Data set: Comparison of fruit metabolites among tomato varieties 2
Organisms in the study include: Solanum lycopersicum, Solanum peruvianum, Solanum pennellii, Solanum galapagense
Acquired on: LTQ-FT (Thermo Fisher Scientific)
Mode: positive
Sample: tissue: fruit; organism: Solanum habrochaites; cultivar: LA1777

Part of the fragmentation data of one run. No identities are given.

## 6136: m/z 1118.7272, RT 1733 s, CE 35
638.5024: 42; 659.0983: 100; 789.2207: 64; 793.8236: 59; 827.2543: 11; 970.5393: 22; 1038.0505: 38; 1101.4587: 69

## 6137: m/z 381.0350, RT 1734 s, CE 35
311.9107: 31; 312.9403: 100

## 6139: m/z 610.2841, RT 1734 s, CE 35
195.1571: 15; 196.1558: 6; 365.1794: 6; 366.1668: 12; 368.1610: 5; 369.1676: 9; 397.2631: 38; 398.3414: 88; 436.2668: 7; 437.1906: 9; 448.2588: 43; 449.2370: 100; 578.1930: 39; 592.4001: 4

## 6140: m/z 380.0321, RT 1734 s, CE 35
311.9537: 100

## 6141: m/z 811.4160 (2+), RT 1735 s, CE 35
666.1788: 16; 680.2520: 44; 680.9357: 13; 722.8112: 10; 723.6458: 6; 736.7604: 100; 737.4747: 32; 788.5367: 21; 794.0573: 8; 1066.4315: 6; 1164.5123: 6; 1165.5684: 16; 1166.5881: 8; 1222.5532: 5

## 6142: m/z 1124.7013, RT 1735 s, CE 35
864.4688: 2; 995.5217: 7; 1038.7029: 4; 1065.7340: 19; 1066.6392: 100; 1067.6582: 3; 1096.5228: 4; 1106.5363: 31

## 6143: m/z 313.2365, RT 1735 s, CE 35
178.1386: 6; 195.1629: 6; 211.0255: 9; 212.1185: 10; 243.2001: 7; 247.0950: 63; 248.0132: 16; 249.0433: 26; 270.0472: 13; 270.9540: 25; 271.9736: 6; 285.0675: 100; 286.0123: 33; 295.2435: 53

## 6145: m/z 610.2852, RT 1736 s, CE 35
195.0738: 14; 196.1249: 8; 236.1726: 7; 365.3318: 8; 366.2556: 11; 368.3125: 5; 369.3206: 11; 397.2320: 53; 398.2083: 100; 436.2086: 7; 437.1430: 13; 448.2484: 56; 449.2020: 97; 578.3327: 34

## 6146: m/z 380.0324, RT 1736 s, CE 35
311.9123: 100

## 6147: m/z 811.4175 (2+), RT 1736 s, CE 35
666.1386: 12; 680.2220: 55; 680.8889: 17; 722.9637: 15; 728.1480: 6; 736.7531: 100; 737.4313: 28; 788.2847: 15; 788.9739: 8; 793.9819: 10; 1066.4524: 9; 1164.4489: 10; 1165.4951: 20; 1222.5093: 8

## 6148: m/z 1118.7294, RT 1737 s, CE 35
681.2798: 47; 860.1130: 36; 925.3021: 28; 946.3317: 19; 948.2228: 48; 950.9407: 100; 955.2628: 53; 960.5038: 46; 987.0070: 48; 989.2026: 13; 1042.6128: 67; 1100.4851: 34

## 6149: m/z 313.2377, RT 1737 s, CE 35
205.9351: 13; 210.0660: 8; 246.3083: 7; 247.1696: 53; 248.0399: 28; 249.0956: 21; 270.1478: 8; 271.0732: 27; 272.0593: 10; 284.1088: 10; 285.0048: 100; 286.0948: 33; 295.2613: 42; 297.1320: 7

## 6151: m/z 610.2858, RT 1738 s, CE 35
195.1103: 12; 196.2254: 7; 236.2119: 5; 365.2449: 5; 366.2032: 12; 368.3396: 6; 369.2725: 9; 397.2319: 43; 398.2308: 100; 436.1468: 8; 437.2379: 11; 448.2406: 46; 449.2181: 94; 578.2871: 36

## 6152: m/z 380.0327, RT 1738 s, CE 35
311.8788: 100

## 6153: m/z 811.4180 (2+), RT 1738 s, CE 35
666.2927: 12; 667.0864: 3; 680.2354: 40; 681.0082: 12; 722.9620: 13; 728.1961: 5; 736.9006: 100; 788.5377: 19; 793.6346: 9; 1066.3993: 6; 1164.4849: 5; 1165.5183: 15; 1166.4946: 5; 1222.5905: 7

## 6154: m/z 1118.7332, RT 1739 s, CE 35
462.3069: 73; 464.3377: 26; 664.5703: 65; 668.6796: 25; 795.4396: 58; 831.8130: 89; 860.7748: 30; 938.1768: 100; 956.5785: 33; 1100.2897: 20

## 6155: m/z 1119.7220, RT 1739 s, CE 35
437.3621: 66; 459.1169: 21; 570.4568: 100; 633.2520: 57; 666.0405: 21; 821.7208: 39; 835.1581: 43; 957.3568: 50; 989.1464: 52; 991.1685: 20; 1039.3328: 31; 1087.5239: 18; 1100.5603: 54; 1101.8052: 26

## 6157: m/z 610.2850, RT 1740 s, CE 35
195.1761: 16; 196.0758: 6; 236.1740: 8; 365.2880: 7; 366.2618: 14; 368.3005: 6; 369.3481: 10; 397.2281: 46; 398.2313: 99; 436.1553: 8; 437.2303: 12; 448.1746: 49; 449.1812: 100; 578.2925: 32

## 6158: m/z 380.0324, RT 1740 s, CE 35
311.9904: 100

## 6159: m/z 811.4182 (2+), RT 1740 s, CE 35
666.2632: 10; 680.2562: 41; 680.8863: 10; 722.7850: 9; 728.1708: 5; 736.9503: 100; 788.3223: 13; 789.1008: 6; 793.6080: 6; 1066.5044: 7; 1164.4458: 5; 1165.4694: 15; 1166.5925: 5; 1222.5114: 8

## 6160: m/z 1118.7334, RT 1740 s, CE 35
336.8828: 8; 425.0380: 19; 607.1559: 20; 630.4728: 21; 707.4993: 19; 794.6270: 100; 897.0403: 45; 938.7067: 15; 941.9282: 35; 965.5055: 30; 1100.7212: 42

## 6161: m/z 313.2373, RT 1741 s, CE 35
205.0378: 12; 206.0333: 7; 207.1239: 8; 211.0441: 7; 247.0864: 63; 248.0995: 22; 249.1583: 27; 271.0209: 30; 271.8612: 10; 283.8566: 9; 285.0867: 100; 285.9870: 25; 295.2539: 34; 304.3615: 8

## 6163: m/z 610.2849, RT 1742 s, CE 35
195.0568: 14; 196.2023: 6; 236.1438: 7; 365.2867: 6; 366.2455: 15; 368.1624: 7; 369.2545: 13; 397.2098: 47; 398.2204: 100; 436.2206: 6; 437.1642: 12; 448.1880: 51; 449.2466: 98; 578.2503: 36

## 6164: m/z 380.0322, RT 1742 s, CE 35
311.9276: 100

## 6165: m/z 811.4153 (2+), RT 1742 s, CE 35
666.4951: 11; 679.9977: 15; 680.6857: 29; 723.1204: 11; 728.0169: 4; 736.9286: 100; 738.0292: 7; 788.5099: 19; 793.6224: 9; 1066.5422: 7; 1164.4768: 6; 1165.4980: 14; 1166.5654: 6; 1222.5918: 6

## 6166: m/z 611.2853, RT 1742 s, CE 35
195.0450: 12; 196.0917: 8; 366.2385: 8; 367.2608: 9; 369.3427: 8; 397.2397: 31; 398.2542: 64; 399.2544: 83; 437.1821: 9; 438.2585: 11; 448.2604: 16; 449.2943: 60; 450.2701: 100; 579.2772: 39

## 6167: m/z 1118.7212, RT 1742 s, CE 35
665.4338: 17; 949.8475: 42; 974.3853: 73; 989.2976: 30; 998.2947: 19; 1100.1421: 100

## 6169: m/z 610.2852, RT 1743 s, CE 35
195.1357: 16; 196.1722: 5; 236.1912: 6; 365.2827: 6; 366.1871: 11; 368.0587: 6; 369.1552: 12; 397.2322: 44; 398.2672: 100; 436.3426: 7; 437.2164: 13; 448.2339: 43; 449.2136: 99; 578.1916: 35

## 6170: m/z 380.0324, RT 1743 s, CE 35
311.9198: 100

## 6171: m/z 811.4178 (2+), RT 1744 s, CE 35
666.2639: 11; 680.2441: 50; 680.9872: 17; 722.7563: 13; 723.5659: 7; 736.7797: 100; 737.4576: 29; 788.3149: 16; 788.9976: 7; 794.0864: 7; 1066.4421: 6; 1164.4907: 8; 1165.4845: 19; 1222.5513: 8

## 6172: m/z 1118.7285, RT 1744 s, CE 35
609.3547: 95; 682.0466: 36; 754.4375: 72; 775.5277: 23; 908.1978: 91; 956.5178: 83; 976.6189: 40; 986.3650: 100; 1026.2134: 46; 1082.3643: 44

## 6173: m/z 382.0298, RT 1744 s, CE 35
312.9324: 7; 314.0060: 100

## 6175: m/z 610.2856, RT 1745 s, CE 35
195.0204: 16; 236.2016: 6; 237.1830: 5; 365.3648: 8; 366.2850: 9; 368.3029: 6; 369.3026: 11; 397.2079: 42; 398.2002: 100; 436.1757: 7; 437.1605: 12; 448.2188: 53; 449.2260: 96; 578.2396: 34

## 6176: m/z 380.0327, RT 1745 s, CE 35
311.9745: 100

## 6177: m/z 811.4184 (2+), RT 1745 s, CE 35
666.1655: 16; 679.9954: 24; 680.6084: 45; 722.9890: 17; 736.7925: 100; 737.4496: 35; 788.4637: 26; 793.6860: 11; 802.0432: 5; 1066.4836: 10; 1164.5679: 9; 1165.5424: 22; 1166.5408: 8; 1222.5098: 10

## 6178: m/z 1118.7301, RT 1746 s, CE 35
480.4020: 65; 874.4983: 38; 938.5676: 100; 956.6493: 33; 1019.3818: 69

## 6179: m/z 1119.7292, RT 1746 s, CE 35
526.2607: 38; 584.1288: 50; 666.1667: 34; 749.7591: 18; 865.1196: 15; 919.0729: 13; 939.3944: 11; 948.0317: 35; 948.7738: 52; 957.5714: 12; 997.8546: 13; 1001.6455: 9; 1029.4554: 69; 1033.4155: 100

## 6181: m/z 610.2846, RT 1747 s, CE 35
195.1893: 14; 196.1076: 5; 236.1353: 7; 365.3601: 7; 366.2754: 13; 368.2184: 6; 369.2065: 11; 397.2289: 41; 398.2143: 93; 436.1740: 5; 437.2372: 12; 448.2130: 39; 449.2742: 100; 578.3179: 34

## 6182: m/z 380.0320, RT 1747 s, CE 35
311.9568: 100

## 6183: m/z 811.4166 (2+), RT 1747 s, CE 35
666.4428: 13; 680.2256: 53; 680.9339: 16; 722.8397: 16; 723.5456: 6; 736.7834: 100; 737.4481: 34; 788.4785: 22; 793.2213: 6; 793.9040: 6; 1066.4971: 8; 1164.5037: 7; 1165.4773: 18; 1222.5963: 10

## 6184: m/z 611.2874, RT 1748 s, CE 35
195.0673: 13; 196.0751: 9; 366.2560: 9; 367.3253: 11; 370.2966: 7; 397.2414: 32; 398.2095: 57; 399.1819: 78; 437.1801: 7; 438.2162: 11; 448.1703: 17; 449.2114: 58; 450.2921: 100; 579.2201: 43

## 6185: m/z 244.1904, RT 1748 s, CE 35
226.2074: 100

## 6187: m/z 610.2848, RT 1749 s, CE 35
195.0613: 16; 196.1642: 8; 236.1318: 7; 365.2815: 6; 366.3165: 14; 369.1791: 8; 397.2502: 45; 398.2479: 91; 436.1647: 6; 437.2862: 13; 448.2079: 43; 449.1906: 100; 578.2219: 33; 592.3057: 6

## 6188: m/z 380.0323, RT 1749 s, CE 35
311.9498: 100

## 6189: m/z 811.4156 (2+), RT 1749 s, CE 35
665.8329: 5; 666.4766: 11; 680.2094: 50; 680.9869: 14; 723.0679: 15; 736.2574: 21; 736.9711: 100; 737.9185: 5; 788.4572: 21; 793.5612: 11; 1066.4279: 7; 1164.5435: 12; 1165.5140: 16; 1222.5450: 7

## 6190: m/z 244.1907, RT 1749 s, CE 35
226.1618: 100

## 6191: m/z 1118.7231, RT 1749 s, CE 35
425.4476: 26; 534.2089: 7; 682.2155: 24; 692.8652: 100; 794.1499: 10; 834.2865: 14; 890.2618: 26; 938.2258: 14; 956.5646: 17; 999.4126: 19; 1100.3184: 37

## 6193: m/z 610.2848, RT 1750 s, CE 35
195.1131: 14; 196.1207: 5; 236.1712: 7; 365.2269: 7; 366.2912: 13; 368.2200: 7; 369.2189: 12; 397.2604: 50; 398.2675: 100; 436.2610: 6; 437.1738: 12; 448.2809: 47; 449.2328: 95; 578.2730: 37

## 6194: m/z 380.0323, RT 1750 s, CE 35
311.9760: 100

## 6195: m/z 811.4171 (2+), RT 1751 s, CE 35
666.5023: 15; 680.1968: 59; 680.9542: 17; 722.8659: 20; 727.6804: 7; 736.8058: 100; 737.5347: 40; 788.5834: 32; 793.6941: 18; 1066.4143: 9; 1164.7407: 9; 1165.5109: 25; 1166.4761: 9; 1222.5513: 7

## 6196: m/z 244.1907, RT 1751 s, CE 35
226.1355: 100

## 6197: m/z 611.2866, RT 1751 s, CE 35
195.0439: 13; 196.1266: 10; 366.2018: 9; 367.2586: 12; 369.2308: 8; 397.2494: 31; 398.2449: 66; 399.2746: 85; 437.2410: 11; 438.1920: 15; 448.1993: 16; 449.2583: 63; 450.2417: 100; 579.3607: 35

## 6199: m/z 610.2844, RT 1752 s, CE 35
195.0774: 13; 196.0924: 6; 236.1818: 8; 237.2296: 4; 366.2567: 12; 368.2697: 6; 369.2552: 10; 397.1902: 45; 398.2111: 100; 436.1882: 5; 437.1896: 12; 448.1820: 49; 449.1929: 92; 578.4003: 35

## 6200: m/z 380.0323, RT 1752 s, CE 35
311.9748: 100

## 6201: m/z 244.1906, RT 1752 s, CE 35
226.1615: 100

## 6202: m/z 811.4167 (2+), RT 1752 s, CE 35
666.3936: 17; 679.8990: 11; 680.5200: 46; 722.8871: 12; 736.3414: 11; 736.9999: 100; 788.4614: 19; 793.3797: 5; 794.1574: 8; 1066.4109: 6; 1164.4596: 8; 1165.5073: 15; 1166.4998: 6; 1222.4941: 8

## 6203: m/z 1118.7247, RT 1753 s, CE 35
816.0896: 22; 822.8805: 69; 891.5500: 62; 946.4954: 100; 956.2003: 43

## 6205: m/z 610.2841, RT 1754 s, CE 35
195.0067: 15; 196.1482: 5; 236.1528: 6; 365.2183: 6; 366.2346: 12; 368.3718: 6; 369.3315: 7; 397.1574: 41; 398.2065: 95; 436.1924: 6; 437.1667: 9; 448.1920: 39; 449.2688: 100; 578.1856: 42

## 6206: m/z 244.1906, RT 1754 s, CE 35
226.2222: 100

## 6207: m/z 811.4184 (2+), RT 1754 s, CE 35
666.2336: 13; 679.9321: 19; 680.5513: 49; 722.8404: 14; 736.3739: 19; 737.0363: 100; 788.5541: 21; 793.6183: 9; 995.4194: 5; 1066.5195: 8; 1164.5510: 8; 1165.5349: 18; 1166.5571: 7; 1222.5007: 8

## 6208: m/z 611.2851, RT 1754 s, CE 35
195.0381: 14; 196.1246: 7; 366.2020: 10; 367.2761: 11; 369.1230: 9; 397.2358: 29; 398.3051: 64; 399.2748: 90; 437.2181: 8; 438.3112: 10; 448.2388: 19; 449.2077: 62; 450.2191: 100; 579.3584: 43

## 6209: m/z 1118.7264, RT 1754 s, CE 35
356.3099: 39; 779.3737: 52; 840.0699: 100; 918.4612: 14; 927.5270: 17; 956.2695: 74; 980.9148: 65; 1042.0695: 100; 1100.7676: 77

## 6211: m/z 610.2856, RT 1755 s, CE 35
195.1269: 12; 196.1369: 5; 236.2032: 5; 365.1403: 6; 366.1459: 11; 368.2526: 5; 369.1557: 9; 397.2355: 38; 398.2443: 100; 436.1387: 4; 437.2493: 10; 448.2263: 41; 449.2762: 88; 578.2365: 34

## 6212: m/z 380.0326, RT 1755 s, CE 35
311.9049: 100

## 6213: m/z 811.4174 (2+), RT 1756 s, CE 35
666.2794: 13; 667.0511: 5; 680.2436: 49; 680.9855: 14; 722.8454: 12; 736.8149: 100; 737.5498: 28; 788.5338: 26; 793.6019: 11; 1066.4491: 7; 1164.5305: 10; 1165.5031: 19; 1166.5181: 5; 1222.5444: 9

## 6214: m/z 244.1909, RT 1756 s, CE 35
226.1625: 100

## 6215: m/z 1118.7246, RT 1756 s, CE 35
762.5812: 100; 1058.2889: 66; 1072.5212: 79

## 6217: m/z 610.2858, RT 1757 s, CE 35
195.1685: 12; 196.2178: 6; 236.2502: 6; 365.1555: 7; 366.1922: 13; 368.2444: 5; 369.3023: 10; 397.2340: 42; 398.3019: 100; 436.2316: 8; 437.2543: 12; 448.2142: 47; 449.2497: 91; 578.2501: 41

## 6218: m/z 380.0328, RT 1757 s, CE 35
311.9597: 100

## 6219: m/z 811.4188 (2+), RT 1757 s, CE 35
666.2092: 10; 667.1771: 6; 680.2228: 46; 680.9051: 10; 723.0240: 14; 736.4414: 22; 737.0443: 100; 788.4949: 21; 793.6409: 12; 1066.4526: 9; 1164.4194: 6; 1165.5493: 18; 1166.5591: 6; 1222.6069: 7

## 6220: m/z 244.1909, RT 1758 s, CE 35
202.0196: 4; 226.1445: 100

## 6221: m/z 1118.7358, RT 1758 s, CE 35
501.1314: 100; 534.2520: 27; 747.4755: 14; 768.8146: 17; 887.1555: 34; 949.5148: 39; 1072.7030: 32

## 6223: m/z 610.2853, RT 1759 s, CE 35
195.0698: 14; 196.1294: 6; 236.1279: 6; 237.2561: 6; 365.3002: 7; 366.2201: 12; 369.1761: 10; 397.2543: 46; 398.2712: 89; 436.1874: 8; 437.1813: 12; 448.2333: 43; 449.2383: 100; 578.2954: 35

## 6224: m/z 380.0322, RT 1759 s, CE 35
311.9527: 100

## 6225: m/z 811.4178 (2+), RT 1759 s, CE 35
666.1851: 10; 680.3323: 41; 681.3148: 4; 723.0475: 12; 736.9306: 100; 737.9059: 6; 788.5093: 18; 793.5820: 8; 995.4456: 4; 1066.4897: 4; 1164.4777: 5; 1165.5071: 13; 1166.5630: 4; 1222.5225: 5

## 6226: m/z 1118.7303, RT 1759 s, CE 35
540.7946: 48; 994.1584: 82; 1042.4802: 100; 1060.4553: 45

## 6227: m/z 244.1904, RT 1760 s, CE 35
121.9576: 3; 138.0702: 4; 147.8766: 2; 175.1568: 3; 179.9993: 4; 188.2110: 9; 199.9776: 2; 202.0634: 71; 203.0438: 5; 205.9300: 7; 209.1437: 6; 216.0677: 13; 226.2063: 100; 227.0564: 3

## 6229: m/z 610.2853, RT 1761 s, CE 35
195.0833: 13; 196.1839: 6; 236.1900: 7; 365.2313: 8; 366.2498: 12; 368.1831: 6; 369.2864: 9; 397.2593: 53; 398.2488: 100; 436.2504: 7; 437.1941: 10; 448.2106: 55; 449.2045: 99; 578.2370: 41

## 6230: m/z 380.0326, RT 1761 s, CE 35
311.9520: 100

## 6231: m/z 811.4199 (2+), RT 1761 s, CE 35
666.2320: 15; 680.2308: 53; 680.9321: 11; 722.8423: 14; 723.4870: 7; 736.7531: 100; 737.5615: 28; 788.5045: 23; 793.6151: 10; 1066.5447: 7; 1164.5048: 7; 1165.5264: 18; 1166.5449: 6; 1222.5311: 9

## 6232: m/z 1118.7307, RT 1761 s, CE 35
378.2215: 27; 612.8025: 79; 824.6550: 53; 938.2860: 53; 946.6562: 100; 954.3575: 95; 956.6975: 74; 1000.2053: 59; 1082.7159: 34

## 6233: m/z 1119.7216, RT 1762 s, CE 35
549.2242: 29; 567.7188: 21; 669.3679: 15; 689.6675: 49; 746.9673: 100; 832.2872: 42; 882.4819: 45; 885.6029: 34; 925.3455: 43; 987.1533: 35; 989.3513: 15

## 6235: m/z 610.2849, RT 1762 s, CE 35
195.0580: 17; 196.1008: 6; 236.2250: 6; 365.1613: 8; 366.2613: 14; 369.2653: 10; 397.2516: 47; 398.2704: 99; 436.2158: 7; 437.1967: 12; 448.2188: 46; 449.3012: 100; 578.3427: 40; 592.2914: 5

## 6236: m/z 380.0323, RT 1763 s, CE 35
311.9589: 100

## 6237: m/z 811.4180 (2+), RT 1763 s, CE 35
666.1922: 10; 680.3401: 59; 722.8026: 11; 728.1468: 7; 736.3634: 13; 737.0056: 100; 788.3188: 15; 788.9926: 6; 793.5883: 10; 1066.4240: 8; 1164.4757: 9; 1165.5464: 16; 1166.5867: 6; 1222.5300: 9

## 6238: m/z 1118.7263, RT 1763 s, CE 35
609.4023: 22; 718.9475: 60; 822.5349: 52; 859.7954: 42; 900.5693: 100; 938.3461: 24; 971.0837: 32

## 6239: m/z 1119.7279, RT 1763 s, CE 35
801.6703: 94; 873.5868: 66; 982.0793: 100

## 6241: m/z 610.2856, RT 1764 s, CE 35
195.0311: 15; 196.1177: 7; 365.3013: 4; 366.3475: 12; 368.2215: 7; 369.1619: 11; 397.2295: 52; 398.2493: 100; 436.1828: 7; 437.2214: 16; 448.2100: 51; 449.2098: 96; 578.3959: 30; 592.3833: 5

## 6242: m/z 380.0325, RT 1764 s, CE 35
311.9828: 100

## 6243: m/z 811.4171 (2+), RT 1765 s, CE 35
666.1835: 16; 680.2117: 48; 681.0291: 14; 722.8132: 13; 728.2213: 5; 736.7718: 100; 737.5837: 35; 788.6000: 24; 794.0028: 7; 1066.4685: 8; 1164.4852: 7; 1165.4915: 18; 1166.5234: 7; 1222.5548: 7

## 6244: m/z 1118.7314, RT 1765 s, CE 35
541.2711: 61; 764.5134: 80; 799.4975: 32; 801.8760: 32; 875.6501: 100; 946.0181: 39; 955.4185: 36; 960.8782: 40; 981.0822: 63; 1100.4430: 78
